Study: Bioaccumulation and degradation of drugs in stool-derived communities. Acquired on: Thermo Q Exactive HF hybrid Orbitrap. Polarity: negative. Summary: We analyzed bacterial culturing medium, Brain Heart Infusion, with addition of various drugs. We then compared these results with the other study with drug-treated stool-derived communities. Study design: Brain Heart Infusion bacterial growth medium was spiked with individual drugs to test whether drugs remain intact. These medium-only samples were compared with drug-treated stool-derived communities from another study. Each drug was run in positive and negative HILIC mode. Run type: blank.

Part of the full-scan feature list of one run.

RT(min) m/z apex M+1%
2.83 214.033 3.9e4 -
2.83 162.931 3.5e4 -
2.83 255.008 3.4e4 -
2.83 181.132 2.8e4 -
2.83 69.005 2.7e4 -
2.83 224.908 2.4e4 -
2.84 213.880 2.7e5 -
2.84 91.019 9.7e4 -
2.84 215.877 8.8e4 -
2.84 116.951 8.7e4 -
2.84 112.989 5.4e4 -
2.84 335.891 5.3e4 -
2.84 112.991 3.7e4 -
2.84 61.996 3.4e4 -
2.84 229.901 2.8e4 -
2.84 280.898 2.7e4 -
2.84 385.874 2.7e4 -
2.84 163.014 2.2e4 -
2.85 160.841 4.6e4 -
2.85 408.823 4.3e4 -
2.85 239.903 3.3e4 -
2.85 84.990 3.3e4 -
2.85 187.861 3.1e4 -
2.85 178.903 3.1e4 -
2.85 119.923 3.0e4 -
2.85 234.872 2.4e4 -
2.85 146.998 2.3e4 -
2.85 174.863 2.2e4 -
2.85 86.985 2.1e4 -
2.85 161.913 6.1e4 -
2.85 262.912 4.1e4 -
2.85 238.932 3.6e4 -
2.85 191.932 3.3e4 -
2.85 163.928 3.3e4 -
2.85 349.867 2.9e4 -
2.85 320.890 2.9e4 -
2.85 188.912 2.3e4 -
2.86 170.833 4.3e4 -
2.86 280.989 3.9e4 -
2.86 174.887 3.9e4 -
2.86 396.891 3.8e4 -
2.86 336.859 3.6e4 -
2.86 330.899 3.5e4 -
2.86 462.878 3.4e4 -
2.86 325.862 3.2e4 -
2.86 249.964 3.0e4 -
2.86 315.833 3.0e4 -
2.86 384.862 2.4e4 -
2.86 126.019 2.3e4 -
2.86 87.924 2.3e4 -
2.86 126.880 2.2e4 -
2.87 326.904 2.2e5 -
2.87 184.915 1.4e5 -
2.87 180.899 1.3e5 -
2.87 394.891 1.2e5 -
2.87 387.115 4.5e4 -
2.87 136.909 4.4e4 -
2.87 182.896 4.1e4 -
2.87 306.919 2.9e4 -
2.87 213.001 2.3e4 -
2.87 207.918 8.2e4 -
2.87 384.936 4.7e4 -
2.87 170.870 3.7e4 -
2.87 275.906 3.2e4 -
2.87 285.909 2.9e4 -
2.87 156.975 2.9e4 -
2.87 338.860 2.7e4 -
2.87 472.834 2.6e4 -
2.88 102.956 1.5e5 -
2.88 119.946 1.3e5 -
2.88 316.948 1.2e5 -
2.88 260.916 9.1e4 -
2.88 328.904 8.3e4 -
2.88 210.969 2.9e4 -
2.88 144.955 2.6e4 -
2.88 168.836 2.5e4 -
2.88 89.925 2.4e4 -
2.88 388.842 2.4e4 -
2.88 126.030 2.2e4 -
2.88 140.985 1.1e5 -
2.88 112.989 9.8e4 -
2.88 310.931 2.9e4 -
2.88 169.061 2.6e4 -
2.88 248.887 2.5e4 -
2.88 343.894 2.5e4 -
2.88 221.082 2.2e4 -
2.88 312.927 2.2e4 -
2.89 153.868 3.1e4 -
2.89 189.931 3.0e4 -
2.89 207.931 2.9e4 -
2.89 172.941 2.5e4 -
2.89 197.889 2.3e4 -
2.89 116.905 7.1e4 -
2.89 322.914 6.7e4 -
2.89 239.015 2.5e4 -
2.89 130.936 2.1e4 -
2.90 112.963 1.9e5 -
2.90 112.980 7.4e4 -
2.90 300.932 7.0e4 -
2.90 294.831 4.0e4 -
2.90 200.017 3.8e4 -
2.90 115.003 3.4e4 -
2.90 157.069 3.1e4 -
2.90 214.859 2.4e4 -
2.90 468.844 2.1e4 -
2.90 400.857 5.0e4 -
2.90 156.925 4.4e4 -
2.90 304.875 3.5e4 -
2.90 231.955 3.3e4 -
2.90 221.999 2.9e4 -
2.90 318.802 2.3e4 -
2.90 221.903 2.1e4 -
2.91 332.870 1.2e5 -
2.91 186.865 4.8e4 -
2.91 111.008 4.1e4 -
2.91 281.872 3.6e4 -
2.91 334.870 3.6e4 -
2.91 390.901 2.4e4 -
2.91 184.007 2.4e4 -
2.91 127.039 2.3e4 -
2.91 251.989 4.2e4 -
2.91 406.823 2.7e4 -
2.91 213.002 2.1e4 -
2.92 264.882 1.9e5 -
2.92 310.979 4.9e4 -
2.92 254.853 4.7e4 -
2.92 384.841 4.4e4 -
2.92 173.965 3.1e4 -
2.92 268.878 2.7e4 -
2.92 374.886 2.6e4 -
2.92 332.961 2.5e4 -
2.92 153.030 2.2e4 -
2.92 224.963 2.1e4 -
2.92 284.916 2.2e5 -
2.92 181.947 1.8e5 -
2.92 316.854 1.8e5 -
2.92 154.928 1.5e5 -
2.92 254.927 1.4e5 -
2.92 226.978 9.8e4 -
2.92 237.898 8.8e4 -
2.92 179.892 8.8e4 -
2.92 198.894 8.7e4 -
2.92 294.871 8.0e4 -
2.92 170.991 7.6e4 -
2.92 434.865 7.5e4 -
2.92 352.904 7.0e4 -
2.92 305.885 6.0e4 -
2.92 178.884 5.1e4 -
2.92 310.888 4.9e4 -
2.92 152.904 4.3e4 -
2.92 456.847 4.2e4 -
2.92 202.997 4.2e4 -
2.92 208.947 4.1e4 -
2.92 306.898 4.0e4 -
2.92 338.836 3.8e4 -
2.92 368.825 3.6e4 -
2.92 222.915 3.6e4 -
2.92 404.875 3.6e4 -
2.92 296.820 3.3e4 -
2.92 296.872 3.2e4 -
2.92 249.935 2.5e4 -
2.92 271.021 2.4e4 -
2.92 362.051 2.4e4 -
2.92 248.910 2.2e4 -
2.93 78.958 2.5e5 -
2.93 336.888 2.1e5 -
2.93 210.962 1.8e5 -
2.93 198.917 9.7e4 -
2.93 412.883 9.2e4 -
2.93 292.924 7.9e4 -
2.93 197.895 7.8e4 -
2.93 159.965 7.0e4 -
2.93 138.984 6.5e4 -
2.93 266.882 6.3e4 -
2.93 174.946 4.9e4 -
2.93 346.843 4.9e4 -
2.93 301.906 4.8e4 -
2.93 153.000 4.4e4 -
2.93 142.974 4.1e4 -
2.93 436.813 4.0e4 -
2.93 318.854 3.9e4 -
2.93 274.887 3.9e4 -
2.93 200.890 3.8e4 -
2.93 311.851 3.0e4 -
2.93 180.930 3.0e4 -
2.93 235.003 2.9e4 -
2.93 267.010 2.9e4 -
2.93 98.973 2.8e4 -
2.93 247.001 2.7e4 -
2.93 243.171 2.2e4 -
2.94 111.008 9.3e4 -
2.94 236.887 8.2e4 -
2.94 242.900 6.0e4 -
2.94 130.957 2.9e4 -
2.94 185.947 2.5e4 -
2.94 348.844 2.1e4 -
2.94 398.084 1.6e5 -
2.94 113.005 1.0e5 -
2.94 326.079 9.6e4 -
2.94 376.102 9.5e4 -
2.94 90.987 8.9e4 -
2.94 496.061 5.7e4 -
2.94 378.050 5.6e4 -
2.94 474.079 4.9e4 -
2.94 394.066 4.7e4 -
2.94 420.066 3.9e4 -
2.94 328.079 3.8e4 -
2.94 61.978 2.7e4 -
2.95 316.123 1.7e5 -
2.95 154.062 1.4e5 -
2.95 361.304 1.3e5 -
2.95 247.129 1.3e5 -
2.95 368.095 1.0e5 -
2.95 383.286 9.0e4 -
2.95 459.281 7.7e4 -
2.95 181.145 6.7e4 -
2.95 238.107 5.6e4 -
2.95 299.101 5.5e4 -
2.95 277.119 5.3e4 -
2.95 218.963 4.8e4 -
2.95 357.137 4.4e4 -
2.95 241.092 4.3e4 -
2.95 132.946 4.2e4 -
2.95 408.134 4.0e4 -
2.95 185.006 3.9e4 -
2.95 226.153 3.9e4 -
2.95 301.012 3.3e4 -
2.95 310.106 3.1e4 -
2.95 315.117 3.1e4 -
2.95 337.029 2.8e4 -
2.95 235.953 2.7e4 -
2.95 186.113 2.3e4 -
2.95 317.007 2.2e4 -
2.95 236.999 2.1e4 -
2.96 147.029 2.6e5 -
2.96 173.104 1.8e5 -
2.96 362.876 1.3e5 25
2.96 88.987 1.0e5 -
2.96 294.141 7.3e4 -
2.96 243.144 6.8e4 -
2.96 320.066 6.0e4 -
2.96 265.126 5.1e4 -
2.96 216.125 5.1e4 -
2.96 280.073 5.0e4 -
2.96 137.119 4.9e4 -
2.96 209.004 4.4e4 -
2.96 384.111 4.1e4 -
2.96 103.003 3.4e4 -
2.96 208.973 3.3e4 -
2.96 208.934 3.1e4 -
2.96 264.110 2.7e4 -
2.96 163.024 2.6e4 -
2.96 173.081 2.4e4 -
2.96 178.135 2.4e4 -
2.96 293.063 2.1e4 -
2.96 340.082 2.3e5 -
2.96 91.019 1.0e5 -
2.96 286.951 8.1e4 -
2.96 96.986 5.2e4 -
2.96 434.229 5.0e4 -
2.96 332.059 4.3e4 -
2.96 145.098 3.3e4 -
2.96 283.106 3.1e4 -
2.96 436.230 3.0e4 -
2.96 231.937 2.7e4 -
2.96 373.032 2.5e4 -
2.96 163.014 2.2e4 -
2.96 353.024 2.1e4 -
2.96 144.926 2.1e4 -
2.97 221.136 2.5e5 -
2.97 351.051 1.2e5 -
2.97 409.229 1.1e5 -
2.97 407.229 1.0e5 -
2.97 367.066 9.3e4 -
2.97 289.123 9.2e4 -
2.97 236.071 8.3e4 -
2.97 477.217 6.3e4 -
2.97 475.217 5.6e4 -
2.97 238.126 5.0e4 -
2.97 289.050 3.8e4 -
2.97 403.021 3.8e4 -
2.97 195.050 3.3e4 -
2.97 205.029 2.7e4 -
2.97 173.009 2.5e4 -
2.97 143.071 2.3e4 -
2.97 298.072 2.1e4 -
2.97 140.985 1.1e5 -
2.97 461.201 5.0e4 -
2.97 529.189 3.4e4 -
2.97 419.037 3.0e4 -
2.97 68.984 2.6e4 -
2.97 435.053 2.3e4 -
2.98 92.025 2.4e4 -
2.98 170.045 2.4e4 -
2.98 169.061 2.4e4 -
2.98 449.009 2.4e4 -
2.98 283.021 2.3e4 -
2.98 318.069 2.2e4 -
2.98 164.034 2.1e4 -
2.99 369.067 1.2e5 -
2.99 303.075 1.2e5 -
2.99 371.062 4.9e4 -
2.99 307.045 4.5e4 -
2.99 353.051 4.5e4 -
2.99 375.032 4.2e4 -
2.99 197.909 2.9e4 -
2.99 255.073 2.4e4 -
2.99 250.145 2.3e4 -
2.99 343.021 2.3e4 -
2.99 90.933 1.8e5 -
2.99 340.860 1.1e5 -
2.99 154.904 8.7e4 -
2.99 342.855 7.7e4 -
2.99 102.933 7.3e4 -
2.99 148.938 7.3e4 -
2.99 338.859 6.7e4 -
2.99 268.878 5.6e4 -
2.99 200.890 5.5e4 -
2.99 388.842 4.7e4 -
2.99 437.054 4.1e4 -
2.99 408.846 4.0e4 -
2.99 91.920 3.4e4 -
2.99 104.928 3.2e4 -
2.99 150.916 3.0e4 -
2.99 447.010 2.1e4 -
3.00 260.916 2.3e5 -
3.00 198.894 1.8e5 -
3.00 89.925 6.8e4 -
3.00 209.919 6.4e4 -
3.00 392.837 3.9e4 -
3.00 296.871 3.5e4 -
3.00 348.821 3.1e4 -
3.00 150.934 3.0e4 -
3.00 344.825 2.7e4 -
3.00 344.851 2.5e4 -
3.00 211.914 2.3e4 -
3.00 214.910 2.2e4 -
3.00 328.904 1.4e5 -
3.00 113.925 8.7e4 -
3.00 390.841 5.8e4 -
3.00 156.900 3.6e4 -
3.00 410.842 3.5e4 -
3.00 336.865 3.3e4 -
3.00 286.841 2.9e4 -
3.00 163.913 2.8e4 -
3.01 330.899 5.7e4 -
3.01 396.891 5.3e4 -
3.01 196.921 3.4e4 -
3.01 292.945 2.8e4 -
3.01 318.853 2.8e4 -
3.01 314.927 2.7e4 -
3.01 165.894 2.6e4 -
3.01 215.884 2.3e4 -
3.01 119.923 2.3e4 -
3.01 112.962 1.7e5 -
3.01 266.882 1.3e5 -
3.01 262.912 9.8e4 -
3.01 92.928 7.3e4 -
3.01 334.870 6.6e4 -
3.01 136.894 3.4e4 -
3.01 174.863 3.2e4 -
3.01 398.886 2.8e4 -
3.01 322.887 2.6e4 -
3.01 312.887 2.6e4 -
3.01 476.833 2.4e4 -
3.01 143.915 2.3e4 -
3.01 124.954 2.2e4 -
3.01 218.853 4.1e4 -
3.01 474.834 2.7e4 -
3.02 277.906 2.5e4 -
3.02 215.009 2.3e4 -
3.02 291.896 2.2e4 -
3.02 91.007 2.1e4 -
3.03 174.988 3.0e4 -
3.03 215.876 5.5e4 -
3.03 111.008 4.4e4 -
3.03 400.857 2.5e4 -
3.03 367.906 2.4e4 -
3.04 213.879 1.3e5 -
3.04 402.857 2.4e4 -
3.04 156.030 2.1e4 -
3.04 115.943 3.1e4 -
3.04 164.035 2.4e4 -
3.04 221.060 2.4e4 -
3.04 171.066 2.2e4 -
3.05 189.931 6.9e4 -
3.05 145.941 4.4e4 -
3.05 316.948 3.7e4 -
3.05 332.961 2.6e4 -
3.05 217.854 2.6e4 -
3.05 281.872 2.5e4 -
3.05 256.846 2.2e4 -
3.05 119.907 2.9e4 -
3.05 305.023 2.4e4 -
3.06 121.943 2.5e4 -
3.06 275.997 2.2e4 -
3.07 210.950 3.1e4 -
3.07 241.914 3.1e4 -
3.07 234.158 2.6e4 -
3.07 146.024 2.3e4 -
